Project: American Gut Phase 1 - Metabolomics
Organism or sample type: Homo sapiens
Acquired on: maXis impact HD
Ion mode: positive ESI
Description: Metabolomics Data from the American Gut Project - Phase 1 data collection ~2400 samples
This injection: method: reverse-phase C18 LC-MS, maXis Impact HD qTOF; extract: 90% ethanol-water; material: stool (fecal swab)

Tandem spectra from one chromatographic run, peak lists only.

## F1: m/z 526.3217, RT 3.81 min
mz,intensity
89.0609,612
107.0683,115
124.0819,279
133.0867,999
144.0762,312
146.0943,160
155.1020,169
166.0910,741
168.1013,164
177.1119,889
188.1050,450
199.1238,338
215.1260,289
221.1397,352
243.1531,164
265.1628,134
465.2728,138
521.2974,162

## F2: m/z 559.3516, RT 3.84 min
mz,intensity
89.0578,72
133.0858,250
166.0944,66
177.1109,101
215.1279,999
216.1289,86
221.1396,56
241.1429,100
259.1518,120
265.1641,62
303.1792,159
523.3112,194
541.3213,111
542.3244,67
550.9926,43
557.3129,145
557.6430,100
559.3518,219

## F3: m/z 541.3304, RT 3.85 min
mz,intensity
89.0606,999
117.0885,153
133.0858,991
134.0864,188
146.0956,132
147.0644,137
155.0977,221
177.1128,422
178.1171,153
215.1293,974
216.1322,290
221.1341,292
259.1530,180
265.1671,142
303.1793,142
481.2621,219
523.2915,203
541.3243,214

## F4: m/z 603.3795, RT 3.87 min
mz,intensity
87.0451,26
89.0585,80
133.0865,113
177.1147,106
197.1193,53
215.1286,999
216.1298,92
241.1432,44
259.1519,133
260.1579,30
303.1806,80
304.1808,44
347.2019,43
391.2299,39
567.3344,114
568.3428,42
585.3496,141
603.3797,211

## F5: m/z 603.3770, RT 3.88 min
mz,intensity
87.0448,41
89.0593,155
97.1001,29
133.0869,157
177.1102,52
178.1133,31
197.1165,96
215.1289,999
216.1306,156
259.1540,140
260.1551,29
303.1787,96
347.2047,50
523.3126,27
567.3343,76
585.3477,169
601.3372,114
603.3786,98

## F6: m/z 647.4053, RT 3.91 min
mz,intensity
89.0612,108
125.0961,60
133.0848,97
177.1103,35
197.1197,42
199.1388,36
215.1289,999
216.1310,88
241.1435,35
259.1526,119
260.1562,38
303.1780,131
391.2330,62
611.3677,77
612.3647,53
629.3797,146
630.3725,35
647.4061,253

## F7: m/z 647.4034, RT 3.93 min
mz,intensity
89.0591,91
133.0846,151
177.1122,69
197.1198,48
215.1279,999
216.1312,89
223.1754,36
259.1537,214
260.1558,47
303.1822,128
347.1929,29
463.2504,39
611.3599,76
612.3618,32
629.3666,77
643.9912,37
644.8681,37
647.4070,288

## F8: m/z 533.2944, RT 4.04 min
mz,intensity
89.0602,401
102.0695,106
115.0767,60
124.0796,90
131.0695,70
133.0873,314
146.0849,57
155.1020,88
166.0998,56
175.1012,54
177.1115,151
199.1091,61
230.1535,65
243.1518,88
530.3675,70
531.2673,54
531.3704,69
533.2901,999

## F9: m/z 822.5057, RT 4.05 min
mz,intensity
87.0452,84
89.0613,188
133.0866,167
183.0939,63
186.1946,69
215.1287,889
303.1835,116
327.1344,63
409.9468,80
431.1252,73
472.2662,65
489.2516,61
603.5210,67
673.3759,65
741.2722,77
762.2665,71
805.4732,114
822.5125,999

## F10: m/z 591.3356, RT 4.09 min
mz,intensity
87.0449,114
102.0665,247
124.0809,206
131.0726,82
133.0859,191
144.0785,177
155.1024,80
168.1098,90
177.1127,138
200.1359,119
252.9536,90
259.8922,123
328.0425,94
588.3353,119
588.8507,92
589.0755,85
589.2449,82
591.3361,999

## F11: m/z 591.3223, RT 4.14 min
mz,intensity
89.0606,119
102.0649,149
133.0798,91
155.1011,121
177.1119,136
186.1171,76
190.1213,83
199.1347,74
251.1142,79
287.1742,78
292.1618,71
299.1352,185
331.2121,73
406.2138,112
466.2377,255
467.2387,212
589.3130,146
591.3271,999

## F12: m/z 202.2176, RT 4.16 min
mz,intensity
157.9602,48
168.9800,60
178.9560,68
184.2065,48
191.1304,53
202.2180,999

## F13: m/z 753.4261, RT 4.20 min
mz,intensity
89.0607,58
133.0835,95
177.1113,54
241.1200,54
300.1170,70
337.1653,52
349.7960,52
426.0948,52
475.6697,54
589.7769,60
641.0025,52
696.3586,60
702.8218,56
750.3569,52
750.4626,111
750.5226,56
751.4169,62
753.4226,999

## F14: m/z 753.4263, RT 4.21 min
mz,intensity
138.9256,39
157.0249,43
157.0828,39
229.1404,63
230.1470,69
273.1629,58
371.1249,40
381.0504,46
514.3084,39
519.8765,39
521.7343,49
547.3115,42
595.1301,39
655.4050,42
669.4475,39
711.0208,39
726.9149,40
753.4225,999

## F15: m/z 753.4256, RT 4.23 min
mz,intensity
87.0482,115
127.0777,72
133.0894,85
141.0669,95
167.0918,90
230.1450,136
269.0160,79
324.1433,79
481.2654,82
515.2428,72
575.3085,82
579.3008,85
599.1539,74
640.6066,92
675.2112,79
701.3622,74
722.3477,95
753.4230,999

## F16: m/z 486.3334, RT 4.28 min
mz,intensity
89.0561,142
90.0634,84
115.0839,95
118.0013,76
133.0930,185
143.1068,999
144.1109,215
167.0718,90
177.1128,95
179.0082,82
190.0787,76
199.1340,76
237.9783,106
263.1737,93
266.1121,117
469.2993,392
470.2981,207
484.2416,122

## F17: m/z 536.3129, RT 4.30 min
mz,intensity
102.0656,40
103.0650,42
123.0834,41
132.1033,40
133.0862,36
143.1073,74
158.0950,51
216.1268,42
250.0190,36
322.1898,42
335.1671,35
335.9882,54
419.2311,37
476.1321,37
507.3256,40
534.3061,35
534.3837,47
536.3107,999

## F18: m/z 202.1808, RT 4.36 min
mz,intensity
84.9289,73
156.1782,62
165.9703,41
174.1835,269
175.1905,59
184.1414,80
184.1707,208
192.0535,48
202.1819,999

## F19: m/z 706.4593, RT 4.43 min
mz,intensity
89.0614,179
95.0865,90
143.1068,999
144.1121,73
177.1161,98
195.0568,70
199.0300,115
337.2512,104
387.1996,95
429.7109,98
442.2697,73
447.2267,78
546.1087,131
657.8342,87
690.4256,151
703.2116,148
703.2508,104
706.4494,551

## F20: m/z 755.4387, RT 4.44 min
mz,intensity
82.0748,79
89.0611,81
105.9256,79
133.0834,61
143.1046,108
187.1348,59
428.2093,63
441.2250,59
443.0994,69
480.1934,69
497.2395,61
525.7877,63
560.1340,85
716.9643,92
731.9341,65
741.5262,79
751.4609,59
755.4326,999

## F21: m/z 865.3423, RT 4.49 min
mz,intensity
115.0761,99
120.0957,109
144.0781,133
342.1053,95
385.0953,122
406.0753,126
410.1715,102
463.2538,102
464.2543,119
475.2075,116
485.2248,95
730.9625,102
756.3739,119
793.2022,102
861.1315,122
861.4182,126
862.4219,99
865.3440,999

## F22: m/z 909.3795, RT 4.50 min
mz,intensity
194.0519,107
225.1306,83
381.0598,89
438.2784,91
501.3261,107
538.5752,94
559.1312,81
597.5752,83
621.3754,97
623.7003,91
629.5585,99
693.3018,86
759.8607,105
780.3046,91
797.0267,91
837.4460,94
905.4310,137
909.3690,999

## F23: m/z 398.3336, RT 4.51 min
mz,intensity
103.0384,465
125.0961,500
131.0021,741
143.0107,482
150.1030,500
155.0590,482
176.1145,517
179.0599,568
214.0721,603
266.8791,585
271.0728,620
275.1694,689
354.2100,637
357.7056,517
366.9896,999
377.0006,568
379.3147,568
388.9431,723

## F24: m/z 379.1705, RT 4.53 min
mz,intensity
85.0641,76
105.0680,105
113.1402,87
131.0853,89
160.0342,87
171.0816,84
178.1021,81
179.0974,84
259.1287,131
284.2509,92
304.2297,105
319.1544,194
355.2108,97
361.1267,186
361.2817,155
362.0785,76
377.2419,81
379.1707,999

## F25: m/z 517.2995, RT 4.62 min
mz,intensity
89.0605,185
123.0756,88
146.0975,182
153.0924,88
163.1009,91
173.1014,126
201.1301,88
231.1286,101
237.2710,117
251.8539,120
302.1790,91
327.1626,114
338.1678,114
480.3164,101
495.2041,172
497.3264,91
502.3425,97
517.3022,999

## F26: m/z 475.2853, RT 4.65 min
mz,intensity
143.0887,104
169.1011,101
171.1183,133
205.1546,104
219.1412,199
310.8453,146
337.1746,117
345.0597,140
351.2233,98
354.1525,130
397.4622,117
429.2539,104
430.2774,140
440.3218,133
457.1909,101
459.3414,137
473.2646,140
475.2906,999

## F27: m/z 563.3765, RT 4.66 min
mz,intensity
89.0623,46
125.0990,89
144.0729,52
153.0228,48
209.0686,41
221.1363,49
225.0276,56
230.1327,41
292.0770,41
415.0609,48
422.2870,43
459.2759,54
463.7455,41
514.2165,51
549.3406,45
552.7869,48
561.3298,442
563.3803,999

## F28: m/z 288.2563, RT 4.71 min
mz,intensity
88.0754,999
125.0609,306
163.0209,294
169.1579,470
198.2238,270
206.9581,270
209.8867,212
218.8590,341
241.0966,294
242.2447,188
269.1948,212
270.2434,282
272.2059,282

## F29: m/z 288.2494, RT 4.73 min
mz,intensity
83.0467,63
125.0970,35
139.0018,32
174.0936,49
195.1762,45
212.1504,54
213.0070,37
229.1801,28
233.0967,32
242.2465,234
243.0625,45
243.2510,31
245.0120,29
254.7452,34
255.8230,46
269.2041,29
270.2247,51
288.2516,999

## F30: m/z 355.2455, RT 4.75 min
mz,intensity
77.0060,30
99.0234,54
105.0258,58
133.0855,56
147.1161,52
153.1229,45
177.1244,65
179.0729,39
193.1269,49
253.0868,39
270.8334,37
294.1964,45
321.2575,34
337.1981,60
339.2285,41
355.2487,999

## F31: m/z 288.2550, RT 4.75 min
mz,intensity
88.0768,297
118.1234,76
120.0689,112
128.0443,51
153.1334,86
228.2259,86
240.9198,43
242.2091,64
242.2476,214
243.2552,94
244.2167,58
270.1950,58
278.1248,71
288.2556,999

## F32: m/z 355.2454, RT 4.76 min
mz,intensity
84.0813,57
84.9600,41
97.0675,48
107.9641,64
151.1059,39
171.0515,64
177.1267,110
178.9939,48
212.9864,46
220.9376,43
294.2081,50
297.0058,64
297.0933,41
299.1901,73
337.2762,39
353.1387,46
353.1717,52
355.2469,999

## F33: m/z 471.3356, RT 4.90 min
mz,intensity
89.0602,24
127.1127,11
133.0862,30
171.1379,999
172.1425,101
173.1447,11
177.1119,16
303.2156,14
453.3070,147
454.3102,34
471.3348,32

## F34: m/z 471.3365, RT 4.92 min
mz,intensity
89.0594,26
133.0851,37
171.1384,999
172.1418,104
173.1457,10
177.1119,15
453.3064,167
454.3120,37
471.3358,39

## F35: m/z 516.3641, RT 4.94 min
mz,intensity
89.0591,49
133.0860,47
171.1381,999
172.1416,96
177.1133,13
221.1411,11
497.3310,161
498.3348,42
499.3422,11
514.3582,223
516.3650,16

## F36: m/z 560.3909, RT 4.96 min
mz,intensity
89.0594,46
133.0856,54
171.1381,999
172.1412,114
173.1420,11
177.1130,22
215.1646,15
221.1375,11
303.2178,15
419.2227,12
541.3577,166
542.3618,42
558.3846,390
560.3933,18

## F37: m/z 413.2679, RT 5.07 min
mz,intensity
89.0609,60
131.0751,41
133.0766,29
147.1068,31
171.1369,437
207.1207,34
239.1816,36
254.1450,30
256.9650,37
258.1723,34
351.1937,32
366.3696,36
389.1984,33
407.1371,34
410.7200,91
411.1948,68
411.2346,75
413.2664,999

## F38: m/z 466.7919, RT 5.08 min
mz,intensity
89.0598,109
121.1007,44
127.1112,94
133.0873,219
171.1377,999
172.1388,48
177.1157,65
199.1810,42
232.1336,40
251.1553,63
273.1801,43
373.1339,46
391.1471,45
407.2083,78
458.2876,48
458.7783,62
465.2248,60
466.7944,42

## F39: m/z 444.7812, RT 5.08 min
mz,intensity
81.0714,33
89.0600,100
124.0810,43
152.0613,36
171.1377,999
172.1433,252
177.1132,61
188.1029,42
289.2138,33
295.1892,34
371.2312,36
384.1794,45
385.0883,44
415.1750,34
427.1533,36
429.1172,75
436.2712,50
442.1693,41

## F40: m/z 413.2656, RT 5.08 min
mz,intensity
107.0812,74
127.1128,122
151.1114,85
171.1390,495
179.0540,74
197.1143,63
221.1468,67
242.0507,63
291.1513,61
305.8160,81
335.1672,63
351.1732,59
352.1862,67
410.7172,140
411.1988,416
411.2462,252
411.3138,63
413.2606,999

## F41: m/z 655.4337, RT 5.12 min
mz,intensity
98.9833,156
147.1184,88
199.1473,42
307.2449,97
325.2219,38
325.2533,459
326.2541,62
327.2662,40
335.2341,87
336.2487,44
343.1263,44
353.2507,151
354.2545,69
371.2589,999
372.2622,254
389.2680,458
390.2716,130
655.4329,187

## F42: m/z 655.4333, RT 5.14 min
mz,intensity
98.9834,168
145.1044,61
147.1170,125
243.1387,63
267.1680,64
307.2449,56
325.2509,556
326.2546,78
335.2375,55
353.2469,197
354.2498,68
357.1467,57
371.2591,999
372.2581,206
373.2635,48
389.2676,413
390.2679,150
655.4302,116

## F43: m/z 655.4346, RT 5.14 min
mz,intensity
98.9836,104
147.1160,63
213.1662,50
307.2410,51
325.2545,362
326.2558,79
329.1999,54
335.2372,68
343.1323,82
353.2515,153
354.2488,61
357.1446,80
371.2583,999
372.2632,322
373.2695,77
389.2686,653
390.2690,148
655.4322,218

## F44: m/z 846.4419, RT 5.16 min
mz,intensity
119.0858,585
120.0883,69
133.0646,23
135.0803,144
136.0836,51
147.0657,34
281.1392,98
282.1457,30
415.1654,41
415.2123,999
416.2146,245
432.2396,177
433.2413,62
437.1923,193
438.1944,35
703.2499,27
723.7169,26
839.5033,23

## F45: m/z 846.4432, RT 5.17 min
mz,intensity
119.0852,849
120.0893,99
135.0813,313
136.0823,41
147.0661,64
157.1016,48
281.1356,194
295.1168,52
357.1483,31
415.2112,999
416.2156,185
417.2068,48
432.2390,311
433.2511,158
437.1510,40
437.1929,177
453.1635,32
745.4112,36

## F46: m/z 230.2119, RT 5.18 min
mz,intensity
85.0986,42
93.0718,37
149.1379,51
195.9101,32
201.9475,57
202.1335,51
202.2173,559
203.2215,50
212.2027,342
230.2135,999

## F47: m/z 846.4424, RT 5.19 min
mz,intensity
111.0449,35
119.0861,642
120.0845,32
133.0662,60
135.0802,226
136.0801,54
147.0639,40
260.1033,29
271.1727,28
281.1345,154
415.2105,999
416.2180,187
417.2188,30
432.2401,398
433.2380,124
437.1928,139
775.9172,32
835.0090,35

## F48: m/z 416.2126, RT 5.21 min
mz,intensity
111.0424,35
119.0575,24
119.0852,999
120.0899,179
131.0670,15
133.0640,30
135.0800,144
150.1378,21
159.1188,24
175.1452,15
202.2202,14
221.1531,16
253.1628,15
281.1361,22
352.2428,18
362.2321,13
391.1370,23
416.2089,19

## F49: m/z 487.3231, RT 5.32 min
mz,intensity
81.0700,481
143.0923,433
144.0918,409
171.1375,686
187.1482,445
233.1881,578
268.9955,433
305.2484,481
325.1977,385
381.0914,397
385.1136,554
400.1042,530
401.1626,879
419.1876,999
426.1342,541
444.1553,806
463.1378,397
485.3160,518

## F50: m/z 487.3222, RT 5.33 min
mz,intensity
121.1027,250
133.1010,144
147.1162,218
175.1525,125
191.1078,157
231.1540,125
233.1851,135
241.9729,135
353.2340,141
365.1452,112
413.2492,154
419.1641,202
426.1407,176
442.1951,166
444.1474,263
471.2170,128
485.3074,144
487.3271,999

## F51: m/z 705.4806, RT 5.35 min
mz,intensity
89.0583,125
147.1143,173
149.1292,81
174.1364,90
177.1096,88
196.1426,88
235.1695,81
339.2822,81
357.1462,147
357.2763,999
358.2848,318
371.1558,94
372.1752,99
415.2810,81
661.4497,81
665.3162,110
699.3006,96
703.4330,83

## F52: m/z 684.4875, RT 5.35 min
mz,intensity
89.0582,164
133.0867,365
153.0927,174
221.1305,130
300.2271,164
323.2568,368
324.2550,191
324.7233,160
335.1591,242
355.2385,136
357.1454,999
358.1472,239
371.1639,341
373.1682,133
604.8343,140
681.4706,225
682.4624,194
684.4806,273

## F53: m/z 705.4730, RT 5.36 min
mz,intensity
145.0999,120
149.0625,129
171.1393,144
195.1328,123
247.1689,120
311.1425,120
339.2553,141
343.2306,126
355.2562,272
356.2721,170
357.1460,182
357.2810,999
358.2819,437
371.1574,168
373.1238,135
373.2698,296
691.4092,135
703.4152,132

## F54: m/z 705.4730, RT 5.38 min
mz,intensity
117.0913,78
161.1346,75
195.1403,113
213.1661,74
337.2605,114
338.2595,80
339.2591,132
355.2621,267
357.1436,152
357.2773,999
358.2801,267
373.2815,306
374.2776,101
387.1490,85
405.1667,74
620.3588,80
689.4444,87
703.4246,118

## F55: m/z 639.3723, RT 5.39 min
mz,intensity
89.0598,700
173.1125,555
177.1124,999
269.2166,572
313.1831,649
320.2151,418
323.2584,367
327.1996,931
328.2042,401
331.1934,991
344.1956,376
345.2128,888
346.2088,965
399.2175,453
459.2406,436
519.2529,897
579.2705,922
636.3845,837

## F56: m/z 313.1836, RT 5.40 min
mz,intensity
86.0949,96
91.0518,377
103.0530,122
112.0749,109
119.0816,116
120.0959,119
131.0507,218
141.0669,199
159.0498,248
169.0647,192
175.1451,89
227.0702,443
237.1145,89
279.0606,106
279.2353,172
293.2042,99
296.1776,93
313.1827,999

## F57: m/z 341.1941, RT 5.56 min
mz,intensity
91.0517,82
134.0353,82
141.0665,72
149.0073,126
157.0163,99
169.0236,89
179.0015,72
201.1295,99
201.1634,143
206.1086,65
243.1087,116
245.1888,89
317.0838,126
317.1574,58
339.0513,78
339.0866,68
339.2134,119
341.1909,999

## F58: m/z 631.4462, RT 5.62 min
mz,intensity
89.0595,52
133.0865,44
177.1128,22
199.1695,999
200.1738,139
243.1946,12
463.2482,11
613.4152,93
614.4235,34
631.4465,147

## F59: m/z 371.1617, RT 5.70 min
mz,intensity
79.0579,67
81.0343,75
109.0971,62
185.1310,70
197.1324,75
199.0387,81
199.1772,100
207.1459,108
251.1931,62
299.1118,62
306.9211,81
317.1710,59
328.2028,86
329.2002,70
331.2015,75
347.2883,57
352.3365,59
371.1622,999

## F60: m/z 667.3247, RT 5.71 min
mz,intensity
89.0610,201
133.0894,175
133.1041,228
171.1347,204
177.1149,204
199.1687,188
221.1378,170
227.1800,646
341.2129,172
369.1935,159
607.3143,284
608.3199,183
609.2874,387
619.9248,265
622.3949,170
663.3864,162
664.3617,183
667.3256,999

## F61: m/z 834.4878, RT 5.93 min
mz,intensity
91.0514,16
113.1342,20
177.1120,22
337.2550,38
339.2559,17
471.2705,18
719.4910,46
733.5434,27
737.3969,25
737.5007,999
738.5052,420
739.5023,98
740.4932,28
754.4882,21
759.5449,25
767.1459,20
779.3845,33
830.5105,20

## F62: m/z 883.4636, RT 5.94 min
mz,intensity
133.0800,21
301.2718,24
385.1712,21
763.5154,56
764.5294,43
765.5374,23
781.5280,113
782.5279,423
783.5305,166
784.4998,23
784.5493,47
803.5694,105
804.5738,37
805.5892,39
879.4704,24
881.4764,21
881.5328,36
883.4692,999

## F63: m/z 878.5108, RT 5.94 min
mz,intensity
89.0611,42
133.0876,26
199.1698,22
226.1677,16
763.5229,46
777.5798,74
781.5281,999
782.4680,20
782.5356,330
783.4689,20
783.5275,82
784.5283,24
785.5373,17
861.4854,20
862.4830,27
875.0346,19
875.4983,19
878.5136,16

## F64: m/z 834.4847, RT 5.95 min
mz,intensity
133.0864,17
134.0894,14
169.2057,18
171.1191,16
197.1300,15
385.1828,20
439.2334,17
719.4907,36
720.4979,13
732.5383,22
733.5547,36
737.5021,999
738.4221,19
738.5048,421
739.5110,101
740.5127,19
779.3741,29
830.9886,21

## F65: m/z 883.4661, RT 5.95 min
mz,intensity
89.0596,37
177.1083,33
178.1122,31
217.1030,23
583.3240,22
763.5179,70
764.5267,26
781.5178,82
782.5307,363
783.5373,159
784.5436,20
803.5708,102
804.5919,35
805.5696,19
880.4545,38
881.4353,33
881.5397,45
883.4714,999

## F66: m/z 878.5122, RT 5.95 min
mz,intensity
89.0612,33
90.0619,15
177.1141,14
542.9672,13
584.0820,14
719.4200,15
763.5111,15
776.5571,19
777.5722,19
781.2713,17
781.5288,999
782.5314,380
783.5367,89
784.5288,13
797.4865,16
803.5403,17
861.4664,19
862.4680,13

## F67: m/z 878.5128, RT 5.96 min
mz,intensity
89.0598,24
133.0842,42
135.0121,12
340.0568,13
520.2710,13
763.5214,35
764.5394,17
777.5892,50
778.5526,13
778.5924,17
781.5263,999
782.5332,503
783.5330,96
788.9925,12
861.4913,14
874.5353,14
875.5342,13
875.5863,14

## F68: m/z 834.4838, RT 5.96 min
mz,intensity
89.0596,39
133.0862,42
147.1192,15
177.1172,19
249.1629,15
257.2520,16
279.2156,20
719.4993,37
734.5332,18
734.5669,25
737.5018,999
738.5083,383
739.5124,105
740.5136,16
759.5458,37
779.3900,17
830.4903,16
831.4813,20

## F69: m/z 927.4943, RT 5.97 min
mz,intensity
89.0569,37
124.9863,25
133.0886,26
224.1481,27
385.1777,42
747.3589,26
807.4021,26
807.5399,136
808.5535,41
825.5531,166
826.5610,478
827.5629,202
828.5671,46
847.5926,89
848.6046,66
923.5418,30
925.4404,94
927.4911,999

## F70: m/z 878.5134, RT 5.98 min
mz,intensity
107.0862,16
133.0863,27
171.1340,23
229.1451,14
270.2115,18
690.6046,16
700.3740,18
763.5211,26
764.5286,22
777.5638,20
778.5882,18
781.5281,999
782.5289,330
783.1300,14
783.5391,99
784.5403,19
861.4896,34
875.6165,19

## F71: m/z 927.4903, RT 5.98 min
mz,intensity
169.1011,27
177.1169,38
309.2070,36
549.3427,26
747.3657,35
807.5449,76
808.5623,52
825.5574,165
826.5566,431
827.5556,187
828.5700,55
847.6027,89
848.5953,84
865.4210,34
867.4160,47
907.5106,28
925.4417,157
927.4931,999

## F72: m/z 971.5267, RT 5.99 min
mz,intensity
89.0619,37
133.0869,62
147.0423,34
285.1746,30
371.0314,33
464.2529,33
851.5775,41
852.5707,40
869.5773,133
870.5872,547
871.5983,160
872.5791,57
891.6232,64
892.6299,83
956.4923,33
969.4661,50
969.5386,33
971.5206,999

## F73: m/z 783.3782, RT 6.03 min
mz,intensity
133.0871,364
171.1322,206
177.1106,155
265.1608,172
544.2960,133
601.3232,212
663.3447,265
721.3717,152
722.3881,243
723.3619,367
732.4467,150
732.9592,226
779.4007,282
779.5179,147
781.4048,570
781.4844,135
781.5251,138
783.3790,999

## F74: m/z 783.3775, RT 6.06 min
mz,intensity
89.0583,175
185.1307,110
209.1214,140
539.3065,103
661.3558,191
663.3362,151
721.3707,248
723.3389,132
724.3424,109
741.3495,105
779.4163,274
779.5126,204
780.4205,385
781.1902,103
781.3294,103
781.3998,999
781.5074,112
783.3832,903
